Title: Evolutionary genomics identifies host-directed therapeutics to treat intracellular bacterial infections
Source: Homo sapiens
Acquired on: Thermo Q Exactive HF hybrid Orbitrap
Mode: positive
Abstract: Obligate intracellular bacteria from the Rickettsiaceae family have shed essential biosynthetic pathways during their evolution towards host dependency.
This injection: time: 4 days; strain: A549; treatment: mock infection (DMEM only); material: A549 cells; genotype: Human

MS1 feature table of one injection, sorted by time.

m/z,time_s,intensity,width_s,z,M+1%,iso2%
111.522,68,5.3e5,15,-,-,-
210.133,68,4.8e5,2,-,-,-
241.143,68,4.5e5,3,-,-,-
262.201,68,4.0e5,2,-,-,-
209.153,68,3.7e5,4,-,-,-
193.107,68,3.7e5,2,-,-,-
197.117,68,3.2e5,8,-,-,-
298.222,68,2.8e5,3,-,-,-
267.157,68,2.7e5,2,-,-,-
329.157,68,2.5e5,2,-,-,-
127.112,68,2.3e5,5,-,-,-
157.083,68,1.6e6,2,-,-,-
213.983,68,1.5e6,18,-,-,-
278.160,68,1.5e6,2,-,-,-
252.144,68,1.1e6,2,-,-,-
324.201,68,6.9e5,4,-,-,-
130.086,68,5.2e5,3,-,-,-
169.134,68,5.1e5,2,-,-,-
87.044,68,5.0e5,3,-,-,-
306.191,68,4.1e5,2,-,-,-
201.073,68,3.4e5,2,-,-,-
370.280,68,2.9e5,2,-,-,-
245.211,68,2.5e5,5,-,-,-
265.164,68,2.4e5,6,-,-,-
254.160,69,2.7e6,2,-,-,-
196.118,69,1.9e6,2,-,-,-
89.060,69,1.6e6,2,-,-,-
73.065,69,1.5e6,2,-,-,-
237.133,69,1.4e6,2,-,-,-
199.169,69,9.0e5,3,-,-,-
235.026,69,4.2e5,2,-,-,-
117.091,69,1.9e6,3,-,-,-
172.133,69,1.9e6,2,-,-,-
290.160,69,1.8e6,3,1,16,-
186.149,69,1.5e6,2,-,-,-
218.139,69,1.5e6,3,-,-,-
336.201,69,8.0e5,3,-,-,-
155.107,69,5.3e5,7,-,-,-
286.892,69,4.0e5,15,-,-,-
188.164,69,3.3e5,2,-,-,-
182.939,69,3.2e5,9,-,-,-
224.185,69,2.8e5,2,-,-,-
243.122,69,2.4e5,3,-,-,-
201.991,69,2.3e5,17,-,-,-
140.996,70,2.9e6,20,1,5,40
223.117,70,2.2e6,2,1,8,-
195.123,70,9.8e5,2,-,-,-
133.086,70,6.0e5,2,-,-,-
318.191,70,4.1e5,4,-,-,-
314.850,70,3.7e5,15,-,-,-
145.097,70,1.3e6,2,-,-,-
295.211,70,7.8e5,2,-,-,-
320.884,70,7.8e5,17,-,-,-
151.032,70,5.8e5,2,-,-,-
141.091,70,5.4e5,4,-,-,-
292.175,70,4.1e5,5,-,-,-
298.186,70,3.9e5,2,-,-,-
190.978,70,3.6e5,18,-,-,-
295.115,70,3.4e5,3,-,-,-
316.891,70,3.1e5,15,-,-,-
400.845,70,3.1e5,11,-,-,-
158.081,70,2.9e5,2,-,-,-
336.802,70,2.8e5,8,-,-,-
96.972,70,2.8e5,18,-,-,-
72.044,70,2.6e5,6,-,-,-
256.154,70,2.5e5,5,-,-,-
240.180,70,2.8e6,2,-,-,-
284.170,70,2.2e6,2,-,-,-
110.522,70,2.1e6,5,-,-,-
200.128,70,1.6e6,2,-,-,-
312.238,70,6.3e5,2,-,-,-
291.884,70,5.4e5,14,-,-,-
159.101,70,4.4e5,2,-,-,-
376.189,70,4.2e5,2,-,-,-
395.795,70,4.2e5,8,-,-,-
202.996,70,4.1e5,11,-,-,-
248.113,70,3.5e5,2,-,-,-
156.102,70,2.7e5,7,-,-,-
288.180,70,2.5e5,4,-,-,-
327.918,71,5.8e5,11,-,-,-
261.072,71,3.5e5,2,-,-,-
154.122,71,2.9e5,2,-,-,-
77.039,71,2.7e5,2,-,-,-
168.102,71,2.3e5,2,-,-,-
319.889,71,2.3e5,14,-,-,-
64.016,71,1.3e6,14,-,-,-
182.993,71,6.0e5,16,-,-,-
259.016,72,2.0e6,2,-,-,-
204.123,72,1.2e6,2,-,-,-
191.164,72,9.1e5,2,-,-,-
304.175,72,7.1e5,4,-,-,-
187.096,72,6.5e5,2,-,-,-
254.196,72,4.8e5,4,-,-,-
261.017,72,4.2e5,2,-,-,-
270.206,72,4.0e5,2,-,-,-
195.088,72,2.9e5,2,-,-,-
96.961,72,2.4e5,17,-,-,-
128.107,72,1.9e6,2,-,-,-
328.196,72,1.2e6,2,-,-,-
175.133,72,7.9e5,2,-,-,-
404.946,72,7.7e5,2,-,-,-
284.206,72,6.2e5,2,-,-,-
109.101,72,4.7e5,7,-,-,-
182.972,72,3.7e5,14,-,-,-
259.152,72,3.6e5,2,-,-,-
363.920,72,3.5e5,2,-,-,-
139.996,72,2.9e5,16,-,-,-
137.998,72,2.8e5,4,-,-,-
282.042,72,2.4e5,2,-,-,-
131.070,72,2.3e5,3,-,-,-
117.091,72,2.3e6,2,-,-,-
318.886,72,2.0e6,12,-,-,-
238.201,72,1.1e6,2,-,-,-
144.138,72,1.1e6,2,-,-,-
267.042,72,5.9e5,2,-,-,-
236.149,72,5.1e5,2,-,-,-
152.995,72,4.1e5,16,-,-,-
356.264,72,2.9e5,2,-,-,-
397.794,72,2.6e5,11,-,-,-
214.144,72,2.5e5,11,-,-,-
125.060,72,2.4e5,2,-,-,-
224.012,73,3.0e6,15,-,-,-
100.076,73,2.5e6,3,-,-,-
326.920,73,1.6e6,12,-,-,-
185.989,73,1.3e6,20,-,-,-
210.133,73,1.1e6,3,-,-,-
216.196,73,9.1e5,2,-,-,-
182.976,73,7.5e5,10,-,-,-
407.824,73,7.3e5,11,-,-,-
355.876,73,7.1e5,14,-,-,-
182.022,73,5.7e5,13,-,-,-
125.972,73,5.6e5,19,-,-,-
276.180,73,5.2e5,2,-,-,-
117.102,73,5.1e5,3,-,-,-
371.946,73,4.6e5,3,-,-,-
187.985,73,4.6e5,16,-,-,-
107.070,73,4.3e5,3,-,-,-
222.133,73,4.3e5,2,-,-,-
364.797,73,3.6e5,9,-,-,-
357.823,73,3.4e5,3,-,-,-
127.968,73,2.7e5,17,-,-,-
135.117,73,2.7e5,2,-,-,-
155.994,73,2.5e5,16,-,-,-
182.941,73,2.5e5,3,-,-,-
170.117,73,2.5e5,5,-,-,-
235.190,73,2.4e5,2,-,-,-
350.217,73,2.4e5,3,-,-,-
441.329,73,2.3e5,2,-,-,-
188.978,73,1.4e6,19,-,-,-
182.139,73,1.2e6,2,-,-,-
332.910,73,1.1e6,12,-,-,-
217.180,73,1.1e6,3,-,-,-
209.946,73,8.9e5,17,-,-,-
140.991,73,3.5e5,18,-,-,-
331.916,73,3.3e5,16,-,-,-
137.988,73,2.8e5,19,-,-,-
77.039,73,2.7e5,4,-,-,-
521.828,73,2.4e5,2,-,-,-
306.902,73,2.2e5,11,-,-,-
254.160,74,2.1e6,2,-,-,-
372.223,74,6.2e5,2,-,-,-
103.075,74,4.4e5,2,-,-,-
237.133,74,3.8e5,3,-,-,-
214.079,74,3.7e5,3,-,-,-
144.065,74,3.6e5,3,-,-,-
249.169,74,2.8e5,2,-,-,-
160.133,74,1.1e6,2,-,-,-
234.097,74,6.8e5,19,-,-,-
151.096,74,5.6e5,3,-,-,-
324.202,74,5.3e5,2,-,-,-
313.928,74,4.6e5,7,-,-,-
181.993,74,4.4e5,19,-,-,-
190.107,74,4.3e5,2,-,-,-
146.117,74,3.9e5,2,-,-,-
214.077,74,3.6e5,4,-,-,-
120.025,74,3.5e5,13,-,-,-
322.883,74,3.5e5,11,-,-,-
270.078,74,3.2e5,2,-,-,-
334.910,74,2.7e5,9,-,-,-
112.956,74,2.6e5,10,-,-,-
226.012,74,2.5e6,17,1,11,42
112.018,74,2.5e6,11,-,-,-
110.522,74,2.0e6,3,-,-,-
109.022,74,1.6e6,7,-,-,-
169.977,74,1.5e6,15,-,-,-
289.889,74,1.4e6,14,-,-,-
359.818,74,1.1e6,10,-,-,-
129.959,74,9.5e5,14,-,-,-
95.085,74,8.9e5,4,-,-,-
183.985,74,8.9e5,18,-,-,-
281.196,74,8.8e5,2,-,-,-
181.014,74,8.6e5,14,-,-,-
405.824,74,8.1e5,11,-,-,-
137.000,74,7.8e5,17,-,-,-
387.267,74,7.3e5,2,-,-,-
433.819,74,7.1e5,6,-,-,-
354.932,74,6.4e5,30,-,-,-
307.899,74,6.1e5,15,-,-,-
272.222,74,6.0e5,2,-,-,-
180.022,74,5.3e5,14,-,-,-
